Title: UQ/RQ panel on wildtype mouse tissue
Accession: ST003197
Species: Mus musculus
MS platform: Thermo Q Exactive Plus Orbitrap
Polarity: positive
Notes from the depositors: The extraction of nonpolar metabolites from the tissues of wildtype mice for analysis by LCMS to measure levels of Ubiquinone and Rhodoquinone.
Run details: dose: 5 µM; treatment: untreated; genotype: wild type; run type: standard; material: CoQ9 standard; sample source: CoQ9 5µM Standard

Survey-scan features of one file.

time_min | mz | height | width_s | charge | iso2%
0.18 | 701.411 | 7.2e4 | 5 | 1 | 15
0.22 | 647.460 | 7.0e4 | 3 | 1 | -
0.30 | 663.455 | 1.9e5 | 7 | 1 | 14
0.42 | 663.455 | 7.1e5 | 1 | 1 | 14
0.42 | 647.461 | 3.6e5 | 1 | 1 | 12
0.42 | 680.482 | 1.5e5 | 1 | 1 | -
0.42 | 641.368 | 1.2e5 | 1 | 1 | -
0.42 | 708.511 | 1.2e5 | 1 | - | -
0.42 | 729.420 | 8.3e4 | 0 | - | -
0.42 | 625.395 | 6.7e4 | 1 | - | -
0.42 | 669.419 | 6.4e4 | 1 | 1 | -
0.42 | 709.523 | 5.4e4 | 1 | - | -
0.42 | 773.445 | 5.4e4 | 2 | - | -
0.42 | 601.524 | 3.5e4 | 1 | 1 | -
0.46 | 701.410 | 8.4e4 | 5 | 1 | 18
0.47 | 812.511 | 3.7e4 | 5 | 1 | -
0.47 | 817.471 | 3.1e4 | 5 | - | -
0.48 | 652.412 | 3.3e4 | 1 | 1 | -
0.48 | 608.388 | 3.9e4 | 2 | 1 | -
0.50 | 620.440 | 3.5e4 | 6 | 1 | -
0.52 | 647.460 | 7.5e4 | 3 | 1 | -
0.54 | 741.469 | 8.4e4 | 4 | 1 | 19
0.55 | 680.483 | 3.1e4 | 4 | - | -
0.65 | 647.460 | 3.3e5 | 1 | 1 | -
0.65 | 741.468 | 1.9e5 | 1 | 1 | 17
0.65 | 680.482 | 9.0e4 | 1 | 1 | 9
0.65 | 708.508 | 6.6e4 | 1 | - | -
0.65 | 663.455 | 4.7e5 | 1 | 1 | 13
0.66 | 616.465 | 8.2e4 | 3 | 1 | 9
0.68 | 647.460 | 2.0e5 | 1 | 1 | -
0.69 | 674.506 | 6.2e4 | 2 | 1 | 11
0.70 | 685.392 | 4.5e4 | 5 | - | -
0.70 | 641.367 | 5.3e4 | 6 | 1 | -
0.70 | 701.410 | 3.9e4 | 5 | - | -
0.70 | 729.418 | 3.2e4 | 6 | - | -
0.72 | 732.549 | 3.9e4 | 3 | - | -
0.75 | 790.584 | 3.3e4 | 3 | - | -
0.82 | 663.455 | 1.4e5 | 5 | - | -
0.82 | 647.460 | 5.8e4 | 4 | 1 | -
0.82 | 741.468 | 3.5e4 | 4 | 1 | -
0.82 | 660.490 | 3.5e4 | 2 | 1 | -
0.84 | 846.443 | 4.3e4 | 2 | 1 | 15
0.84 | 616.465 | 4.0e4 | 2 | 1 | 10
0.89 | 688.580 | 3.7e4 | 2 | - | -
0.89 | 768.540 | 2.4e6 | 2 | 1 | 14
0.89 | 773.494 | 2.0e6 | 2 | 1 | 13
0.89 | 751.513 | 8.3e5 | 2 | 1 | 16
0.89 | 796.569 | 5.2e5 | 2 | 1 | 16
0.89 | 789.469 | 2.3e5 | 2 | 1 | 19
0.89 | 824.601 | 4.3e4 | 2 | 1 | 18
0.92 | 708.492 | 9.6e4 | 2 | 1 | -
0.94 | 665.466 | 5.6e4 | 3 | 1 | -
0.97 | 663.455 | 4.7e5 | 1 | 1 | -
0.97 | 647.460 | 2.6e5 | 1 | 1 | -
0.97 | 620.438 | 1.3e5 | 2 | 1 | 9
0.97 | 741.468 | 1.0e5 | 1 | 1 | -
0.97 | 680.482 | 9.2e4 | 1 | 1 | 9
0.97 | 641.367 | 5.3e4 | 3 | 1 | 21
0.97 | 701.410 | 3.3e4 | 4 | 1 | -
0.98 | 766.534 | 4.2e4 | 4 | 1 | -
1.01 | 722.506 | 5.3e4 | 4 | 1 | -
1.04 | 678.480 | 4.7e4 | 4 | 1 | -
1.07 | 634.454 | 5.3e4 | 4 | 1 | -
1.11 | 663.455 | 5.6e5 | 1 | 1 | 14
1.11 | 647.460 | 3.7e5 | 1 | 1 | 5
1.11 | 741.468 | 2.3e5 | 1 | 1 | 19
1.11 | 680.482 | 1.4e5 | 1 | 1 | 9
1.11 | 708.509 | 1.0e5 | 1 | 1 | 8
1.11 | 641.367 | 6.8e4 | 3 | 1 | -
1.11 | 685.392 | 6.2e4 | 3 | - | -
1.11 | 729.418 | 5.1e4 | 2 | 1 | -
1.11 | 669.421 | 3.7e4 | 2 | - | -
1.11 | 625.395 | 3.6e4 | 1 | - | -
1.11 | 773.454 | 3.2e4 | 3 | - | -
1.28 | 663.455 | 1.0e6 | 1 | 1 | -
1.28 | 647.460 | 6.5e5 | 0 | 1 | 11
1.28 | 741.468 | 2.6e5 | 0 | 1 | -
1.28 | 680.481 | 2.2e5 | 1 | 1 | -
1.28 | 708.510 | 1.8e5 | 1 | 1 | -
1.28 | 685.399 | 3.3e4 | 1 | - | -
1.38 | 641.367 | 4.5e4 | 7 | - | -
1.38 | 685.392 | 3.9e4 | 3 | - | -
1.51 | 647.461 | 4.0e4 | 4 | - | -
1.63 | 663.455 | 6.9e5 | 1 | 1 | 14
1.63 | 647.460 | 4.4e5 | 0 | 1 | -
1.63 | 741.468 | 2.2e5 | 0 | 1 | -
1.63 | 680.482 | 1.5e5 | 1 | 1 | 10
1.63 | 708.508 | 1.1e5 | 1 | 1 | -
1.63 | 641.368 | 8.5e4 | 2 | 1 | -
1.63 | 685.392 | 7.5e4 | 2 | - | -
1.63 | 625.394 | 5.8e4 | 1 | 1 | -
1.63 | 729.420 | 5.3e4 | 2 | 1 | 14
1.63 | 701.410 | 4.1e4 | 3 | 1 | -
1.63 | 669.420 | 4.0e4 | 1 | 1 | -
1.63 | 713.448 | 3.7e4 | 1 | - | -
1.63 | 736.544 | 3.2e4 | 1 | - | -
1.80 | 741.468 | 1.3e5 | 0 | 1 | 8
1.80 | 641.367 | 9.9e4 | 2 | 1 | 19
1.80 | 685.392 | 8.2e4 | 2 | - | -
1.80 | 729.418 | 6.7e4 | 1 | 1 | -
